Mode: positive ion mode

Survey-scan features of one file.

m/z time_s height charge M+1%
391.289 981 1.8e1 - -
171.153 983 1.4e1 - -
122.085 983 5.1e0 - -
244.885 983 5.1e0 - -
149.936 984 2.4e1 - -
170.101 984 1.3e1 - -
105.958 985 9.1e0 - -
103.960 986 1.3e1 - -
684.244 987 5.1e0 - -
570.464 988 7.1e0 - -
103.084 989 9.1e0 - -
102.130 990 2.2e1 - -
153.130 990 5.1e0 - -
147.937 991 2.9e1 - -
440.366 991 1.3e1 - -
184.989 991 9.1e0 - -
366.379 991 5.1e0 - -
483.423 991 4.1e0 - -
117.962 993 4.6e0 - -
146.983 994 1.0e1 - -
335.283 994 4.1e0 - -
100.956 994 3.0e0 - -
100.011 997 7.0e0 - -
101.966 997 2.4e0 - -
174.125 997 2.0e0 - -
114.958 999 2.0e0 - -
102.094 1000 2.4e1 - -
149.027 1000 2.2e1 - -
106.905 1001 1.0e1 - -
144.988 1002 1.9e1 - -
147.935 1002 1.9e1 - -
111.020 1005 4.1e0 - -
243.886 1010 8.1e0 - -
136.030 1011 4.1e0 - -
146.986 1013 1.2e1 - -
155.155 1014 2.0e0 - -
106.910 1015 4.1e0 - -
193.158 1020 2.4e1 - -
114.096 1022 4.1e0 - -
111.088 1022 3.0e0 - -
440.366 1023 3.0e0 - -
105.959 1025 8.1e0 - -
103.959 1026 1.4e1 - -
108.082 1026 3.0e0 - -
102.094 1027 2.7e1 - -
108.903 1027 8.1e0 - -
410.348 1027 2.0e0 - -
106.910 1030 8.1e0 - -
143.963 1030 6.1e0 - -
144.985 1033 2.0e1 - -
170.097 1033 1.0e1 - -
108.909 1033 6.2e0 - -
149.030 1034 3.0e0 - -
142.102 1035 8.1e0 - -
103.962 1036 8.1e0 - -
171.152 1039 8.1e0 - -
103.088 1043 7.1e0 - -
142.100 1044 1.0e1 - -
338.349 1045 1.2e1 - -
105.957 1045 9.1e0 - -
100.081 1045 4.1e0 - -
147.936 1046 1.5e1 - -
143.960 1047 5.1e0 - -
144.986 1050 1.8e1 - -
391.290 1051 7.1e0 - -
684.222 1052 1.2e1 - -
484.379 1053 3.0e0 - -
686.211 1054 9.4e0 - -
108.909 1054 5.1e0 - -
108.081 1055 5.8e0 - -
440.359 1055 5.1e0 - -
103.960 1056 1.2e1 - -
687.196 1056 6.1e0 - -
112.090 1057 2.3e1 - -
111.095 1057 8.1e0 - -
113.069 1058 6.1e0 - -
118.973 1061 4.1e0 - -
120.068 1062 7.0e0 - -
187.127 1062 3.0e0 - -
173.089 1062 3.0e0 - -
198.958 1063 3.0e0 - -
147.935 1064 1.2e1 - -
582.872 1065 1.2e1 - -
234.967 1066 1.6e1 - -
536.171 1066 1.0e1 - -
165.991 1071 1.9e1 - -
341.896 1071 1.7e1 - -
108.518 1071 1.4e1 - -
230.878 1074 2.6e1 - -
204.971 1074 2.6e1 - -
136.462 1075 2.7e1 - -
493.728 1076 1.9e1 - -
276.895 1077 2.8e1 - -
131.978 1077 2.6e1 - -
638.616 1078 2.1e1 - -
484.729 1078 2.1e1 - -
160.971 1078 1.9e1 - -
163.946 1078 1.7e1 - -
403.769 1079 2.5e1 - -
521.686 1079 2.5e1 - -
446.785 1079 2.3e1 - -
483.716 1079 1.6e1 - -
247.874 1079 1.4e1 - -
127.459 1079 1.4e1 - -
321.901 1079 1.3e1 - -
494.692 1079 1.3e1 - -
255.859 1080 2.9e1 - -
407.761 1080 2.4e1 - -
291.826 1080 2.2e1 - -
418.789 1080 2.1e1 - -
550.663 1080 2.0e1 - -
679.580 1080 1.5e1 - -
745.523 1080 1.3e1 - -
187.962 1081 3.0e1 - -
591.643 1081 1.9e1 - -
119.963 1081 1.3e1 - -
634.601 1081 1.3e1 - -
442.769 1082 2.5e1 - -
485.715 1082 1.8e1 - -
660.593 1082 1.5e1 - -
129.955 1082 9.1e0 - -
326.853 1084 2.5e1 - -
176.978 1084 2.2e1 - -
541.664 1084 2.0e1 - -
680.584 1084 1.7e1 - -
623.597 1084 1.6e1 - -
543.639 1085 1.7e1 - -
637.611 1085 1.4e1 - -
675.587 1086 1.6e1 - -
587.660 1086 1.4e1 - -
948.387 1086 1.2e1 - -
881.425 1086 9.1e0 - -
728.545 1088 1.4e1 - -
333.822 1089 1.2e1 - -
163.941 1089 1.2e1 - -
438.767 1090 2.4e1 - -
544.645 1090 1.9e1 - -
399.758 1090 1.8e1 - -
273.865 1090 1.6e1 - -
446.772 1091 2.7e1 - -
125.966 1091 2.2e1 - -
383.847 1092 1.9e1 - -
398.744 1092 1.2e1 - -
445.769 1093 2.5e1 - -
436.770 1093 1.6e1 - -
712.552 1093 1.1e1 - -
408.777 1094 2.4e1 - -
442.779 1094 2.1e1 - -
255.864 1094 1.6e1 - -
265.870 1095 1.7e1 - -
380.845 1095 1.7e1 - -
103.965 1095 6.1e0 - -
441.766 1096 2.4e1 - -
548.666 1096 2.2e1 - -
131.973 1096 8.1e0 - -
271.869 1096 7.1e0 - -
384.845 1097 1.8e1 - -
407.751 1098 1.5e1 - -
223.076 1098 5.7e0 - -
259.866 1099 2.5e1 - -
440.768 1099 1.3e1 - -
545.651 1100 1.4e1 - -
185.991 1100 1.1e1 - -
407.760 1101 1.4e1 - -
334.857 1101 1.2e1 - -
778.522 1102 1.1e1 - -
300.867 1104 2.2e1 - -
182.962 1104 1.9e1 - -
439.778 1104 1.5e1 - -
381.851 1104 1.1e1 - -
270.870 1104 1.0e1 - -
117.960 1105 2.5e1 - -
259.859 1105 2.3e1 - -
386.848 1106 1.4e1 - -
155.010 1106 1.3e1 - -
440.778 1107 9.1e0 - -
273.872 1108 8.1e0 - -
119.961 1108 8.1e0 - -
159.969 1109 2.1e1 - -
449.779 1109 1.2e1 - -
522.690 1109 6.1e0 - -
142.993 1110 2.9e1 - -
409.760 1110 8.8e0 - -
354.814 1110 3.0e0 - -
330.864 1111 1.1e1 - -
622.629 1112 6.8e0 - -
391.275 1112 4.1e0 - -
125.971 1113 1.9e1 - -
298.087 1115 7.8e0 - -
110.977 1115 6.1e0 - -
140.953 1116 2.0e1 - -
147.958 1117 1.6e1 - -
178.997 1117 9.5e0 - -
548.671 1118 1.0e1 - -
545.674 1118 6.1e0 - -
130.970 1119 2.3e1 - -
140.960 1119 2.1e1 - -
546.687 1119 1.1e1 - -
142.997 1120 2.8e1 - -
441.768 1120 9.1e0 - -
